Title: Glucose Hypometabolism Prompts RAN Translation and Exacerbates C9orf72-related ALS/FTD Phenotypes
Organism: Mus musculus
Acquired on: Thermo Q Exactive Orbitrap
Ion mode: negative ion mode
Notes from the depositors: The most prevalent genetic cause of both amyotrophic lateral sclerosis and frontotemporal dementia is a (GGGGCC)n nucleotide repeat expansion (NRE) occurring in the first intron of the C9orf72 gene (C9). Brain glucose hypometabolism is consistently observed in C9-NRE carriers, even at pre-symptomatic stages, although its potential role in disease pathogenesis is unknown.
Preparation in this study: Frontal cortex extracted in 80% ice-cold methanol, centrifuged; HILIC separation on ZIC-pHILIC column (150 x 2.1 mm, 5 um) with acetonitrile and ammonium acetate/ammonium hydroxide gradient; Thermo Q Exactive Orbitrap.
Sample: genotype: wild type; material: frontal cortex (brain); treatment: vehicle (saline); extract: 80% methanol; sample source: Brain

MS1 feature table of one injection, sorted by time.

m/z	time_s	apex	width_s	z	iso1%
112.987	352	2.7e4	9	-	-
118.918	353	2.6e5	14	-	-
174.829	353	5.0e4	13	-	-
307.061	355	1.8e5	14	1	22
200.056	355	8.4e4	14	-	-
243.072	355	4.8e4	14	-	-
147.946	355	4.5e4	53	-	-
362.987	355	4.0e4	9	-	-
243.161	355	3.3e4	16	-	-
454.150	355	2.8e4	12	-	-
423.043	355	2.5e4	16	-	-
208.065	355	2.1e4	10	-	-
289.067	355	1.9e4	12	-	-
399.121	355	1.8e4	5	-	-
525.087	355	1.8e4	8	-	-
168.836	356	1.5e5	16	-	-
147.066	356	1.4e5	13	-	-
494.121	356	7.6e4	10	-	-
152.035	356	7.2e4	25	-	-
116.928	356	6.5e4	18	-	-
145.087	356	4.5e4	14	-	-
452.134	356	3.9e4	8	-	-
385.086	356	3.1e4	14	-	-
425.013	356	2.5e4	17	-	-
243.045	356	2.4e4	16	-	-
243.164	356	2.3e4	9	-	-
360.998	356	2.2e4	10	-	-
398.142	356	2.2e4	10	-	-
148.061	356	2.0e4	16	-	-
531.095	356	1.9e4	9	-	-
195.855	356	1.9e4	16	-	-
487.131	357	2.7e5	10	1	22
509.113	357	7.3e4	9	1	20
347.047	357	6.2e4	16	-	-
591.117	357	4.1e4	12	-	-
119.039	357	3.8e4	40	-	-
269.059	357	2.5e4	13	-	-
119.001	357	2.3e4	23	-	-
172.098	357	2.2e4	131	-	-
301.021	357	2.2e4	16	-	-
435.089	357	1.8e4	10	-	-
385.073	357	1.8e4	14	-	-
170.833	359	2.5e5	14	1	7
407.068	359	1.4e5	17	1	14
244.059	359	6.4e4	14	-	-
341.039	359	5.3e4	17	-	-
125.900	359	4.6e4	18	-	-
429.050	359	4.6e4	17	-	-
119.030	359	3.2e4	30	-	-
149.944	359	2.6e4	54	-	-
401.051	359	2.4e4	13	-	-
483.054	359	2.1e4	14	-	-
413.167	359	2.0e4	14	-	-
197.852	359	1.9e4	17	-	-
176.826	360	2.3e4	16	-	-
489.073	360	2.2e4	16	-	-
187.108	361	5.0e4	16	-	-
96.987	361	2.2e4	145	-	-
180.033	361	1.8e4	10	-	-
378.061	362	1.9e5	10	1	11
132.868	364	2.0e4	43	-	-
137.035	365	2.7e5	14	1	7
245.077	365	6.1e4	10	-	-
182.045	365	3.6e4	23	-	-
119.030	365	3.1e4	19	-	-
305.099	365	3.0e4	12	-	-
483.085	365	2.9e4	8	-	-
195.087	365	2.6e4	14	-	-
401.082	365	2.6e4	12	-	-
267.048	365	1.9e4	12	-	-
138.056	366	1.1e5	13	-	-
191.073	368	6.5e4	10	-	-
379.100	369	1.5e5	13	1	16
233.103	369	5.5e4	18	-	-
152.986	369	5.1e4	13	-	-
135.072	369	3.8e4	13	-	-
145.025	369	1.8e4	28	-	-
220.008	372	1.0e5	14	-	-
135.025	372	7.6e4	13	-	-
233.008	372	2.7e4	17	-	-
128.040	372	2.7e4	50	-	-
152.046	372	1.8e4	149	-	-
309.025	373	8.1e4	12	-	-
533.074	373	5.0e4	10	-	-
194.986	373	2.8e4	15	-	-
451.040	373	2.3e4	12	-	-
375.054	374	2.8e5	13	1	14
136.028	374	2.1e5	14	1	7
191.082	374	1.5e5	13	1	12
271.069	374	8.4e4	12	-	-
457.058	374	7.0e4	14	-	-
192.990	374	5.9e4	18	-	-
397.036	374	5.4e4	13	-	-
276.931	374	4.1e4	43	-	-
346.119	374	3.3e4	14	-	-
391.030	374	3.3e4	12	-	-
369.037	374	2.3e4	8	-	-
274.993	374	1.9e4	15	-	-
294.048	374	1.9e4	10	-	-
299.037	375	2.4e5	21	1	11
